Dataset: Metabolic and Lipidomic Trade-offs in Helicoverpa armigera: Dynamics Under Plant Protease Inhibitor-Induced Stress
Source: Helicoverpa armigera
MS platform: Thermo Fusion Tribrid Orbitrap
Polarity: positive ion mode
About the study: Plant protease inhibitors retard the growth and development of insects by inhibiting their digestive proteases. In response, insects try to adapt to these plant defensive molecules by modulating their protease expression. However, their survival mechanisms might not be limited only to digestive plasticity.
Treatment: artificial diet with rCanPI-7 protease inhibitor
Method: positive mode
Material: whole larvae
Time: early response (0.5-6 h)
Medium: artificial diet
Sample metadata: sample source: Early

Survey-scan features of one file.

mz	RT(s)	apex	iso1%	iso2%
786.682	728	5.4e5	-	-
782.662	728	3.6e5	-	-
554.551	728	2.3e5	-	-
596.562	730	8.2e5	-	-
763.633	730	8.1e5	-	-
560.540	730	7.8e5	42	-
578.551	730	6.4e5	-	-
716.560	730	2.4e5	-	-
824.558	731	5.7e5	-	-
668.656	731	4.9e5	-	-
811.591	731	3.8e5	-	-
736.632	731	2.8e5	-	-
1132.094	731	2.1e5	-	-
639.496	731	2.0e5	-	-
662.573	733	6.9e5	31	-
776.559	733	6.2e5	-	-
1181.041	733	5.0e5	89	-
658.490	733	3.3e5	-	-
740.522	733	2.7e5	-	-
1185.734	733	2.5e5	-	-
810.089	733	2.2e5	-	-
1180.775	733	1.6e5	-	-
780.634	735	9.6e5	49	-
926.745	735	6.7e5	75	-
598.541	735	5.2e5	-	-
709.500	735	2.5e5	-	-
630.544	735	2.5e5	-	-
759.602	735	2.5e5	-	-
838.633	736	8.1e5	-	-
830.639	736	5.5e5	48	-
870.663	736	5.4e5	59	-
778.643	736	4.3e5	-	-
825.561	736	3.4e5	-	-
934.807	736	1.9e5	-	-
820.627	736	1.8e5	-	-
585.486	736	1.7e5	-	-
749.591	738	5.4e5	31	-
755.602	738	3.9e5	-	-
764.557	738	3.8e5	51	-
1188.754	738	3.0e5	67	-
280.235	738	2.9e5	-	-
555.354	738	1.1e5	-	-
797.614	740	7.4e5	50	-
760.628	740	5.9e5	-	-
795.572	740	5.8e5	54	-
626.536	740	3.5e5	-	-
804.551	740	3.2e5	46	-
415.357	740	3.1e5	-	-
792.590	740	1.7e5	-	-
852.649	740	1.6e5	-	-
779.604	742	1.0e6	49	-
834.599	742	7.1e5	65	-
565.520	742	4.4e5	56	-
599.581	742	2.5e5	-	-
850.555	742	2.3e5	-	-
433.368	742	2.2e5	-	-
704.559	742	1.9e5	-	-
922.772	742	1.4e5	-	-
283.263	742	1.1e5	-	-
629.512	743	5.7e5	27	-
632.560	743	4.7e5	35	-
839.636	743	4.6e5	-	-
598.577	743	3.6e5	-	-
654.604	743	3.6e5	49	-
764.638	743	3.1e5	-	-
614.549	743	2.7e5	-	-
809.613	743	2.2e5	-	-
774.541	743	2.2e5	-	-
539.504	743	1.9e5	-	-
766.574	743	1.3e5	-	-
587.502	743	1.1e5	-	-
467.302	743	1.1e5	-	-
912.501	745	7.7e5	62	24
693.565	745	7.7e5	60	-
650.572	745	4.9e5	55	-
1184.003	745	4.0e5	105	-
602.549	745	2.8e5	-	-
673.481	745	2.3e5	-	-
597.486	745	1.8e5	-	-
607.470	745	1.6e5	-	-
782.650	745	1.5e5	-	-
768.590	745	1.3e5	-	-
644.559	745	1.2e5	-	-
311.185	745	8.3e4	-	-
620.561	745	8.1e4	-	-
562.556	747	7.5e5	36	-
856.683	747	6.4e5	57	16
592.530	747	6.3e5	52	-
633.486	747	6.1e5	40	-
685.499	747	5.5e5	28	-
800.661	747	3.2e5	-	-
683.523	747	2.7e5	-	-
679.431	747	1.7e5	-	-
839.657	747	9.5e4	-	-
684.204	749	5.0e5	64	51
1181.065	749	3.8e5	101	92
823.603	749	3.0e5	-	-
653.570	749	1.9e5	-	-
261.221	749	1.0e5	-	-
759.600	751	8.2e5	-	-
552.507	751	4.4e5	-	-
480.514	751	2.7e5	-	-
548.504	751	2.4e5	-	-
876.730	751	2.1e5	-	-
890.745	751	1.5e5	-	-
716.523	751	1.5e5	-	-
706.576	751	9.4e4	-	-
711.515	752	4.5e5	30	-
878.746	752	4.0e5	-	-
800.557	752	3.3e5	41	-
748.586	752	2.8e5	-	-
826.634	752	2.4e5	67	-
277.216	752	8.4e4	-	-
756.649	754	8.3e5	-	-
659.502	754	8.1e5	39	-
341.305	754	5.3e5	24	-
524.540	754	2.3e5	-	-
883.701	754	1.9e5	-	-
429.089	754	8.8e4	-	-
416.360	754	7.4e4	-	-
748.643	756	9.6e5	25	-
582.583	756	4.8e5	55	-
669.544	756	3.2e5	57	-
726.625	756	1.2e5	-	-
756.557	758	2.3e5	-	-
634.575	758	1.6e5	-	-
646.537	758	1.3e5	-	-
947.776	758	1.1e5	-	-
295.227	758	1.1e5	-	-
950.802	758	8.9e4	-	-
850.555	758	8.7e4	-	-
822.598	760	5.9e5	-	-
606.583	760	4.8e5	42	-
588.572	760	3.6e5	45	-
666.568	760	3.1e5	42	-
668.619	760	2.0e5	60	-
874.750	760	1.6e5	-	-
877.733	760	1.5e5	-	-
920.757	760	1.4e5	-	-
936.823	760	1.4e5	-	-
647.579	760	1.2e5	-	-
969.787	760	1.1e5	-	-
693.582	760	1.0e5	-	-
307.263	760	9.5e4	-	-
624.593	762	8.3e5	38	-
933.717	762	8.3e5	61	-
788.673	762	4.6e5	-	-
658.575	762	3.2e5	41	-
788.685	762	3.0e5	-	-
782.092	762	2.4e5	-	-
854.668	762	2.4e5	72	-
633.508	762	2.3e5	55	-
811.628	762	2.2e5	-	-
795.225	762	2.1e5	-	-
646.575	762	1.7e5	-	-
577.367	762	1.4e5	-	-
197.406	762	1.3e5	-	-
803.573	762	1.3e5	-	-
728.619	762	1.1e5	-	-
626.573	764	1.1e6	38	-
616.565	764	8.6e5	42	-
789.576	764	7.5e5	-	-
746.607	764	5.4e5	43	-
197.153	764	4.3e5	-	-
631.528	764	3.9e5	26	-
197.156	764	2.8e5	-	-
740.640	764	2.6e5	-	-
197.404	764	2.1e5	-	-
595.550	764	1.7e5	-	-
856.703	764	1.6e5	-	-
1185.072	764	1.1e5	-	-
931.700	764	9.8e4	-	-
795.572	764	9.1e4	-	-
788.562	765	5.9e5	47	-
826.574	765	4.3e5	53	-
799.100	765	2.3e5	-	-
797.626	765	2.1e5	-	-
1021.796	765	1.2e5	-	-
468.390	765	8.1e4	-	-
832.654	767	6.0e5	55	-
799.608	767	5.9e5	91	-
766.656	767	2.1e5	-	-
788.538	767	2.0e5	-	-
1189.401	767	1.9e5	-	-
767.660	767	1.7e5	-	-
1121.369	767	1.5e5	-	-
622.577	767	1.5e5	-	-
795.101	767	9.2e4	-	-
740.522	767	8.8e4	-	-
652.588	769	9.8e5	-	-
794.604	769	6.8e5	70	-
811.101	769	6.3e5	13	-
823.631	769	4.7e5	63	-
810.092	769	3.7e5	-	-
796.110	769	3.6e5	52	-
751.766	769	3.6e5	35	-
594.546	769	3.4e5	-	-
946.575	769	2.0e5	68	-
868.558	769	2.0e5	78	64
599.502	769	1.1e5	-	-
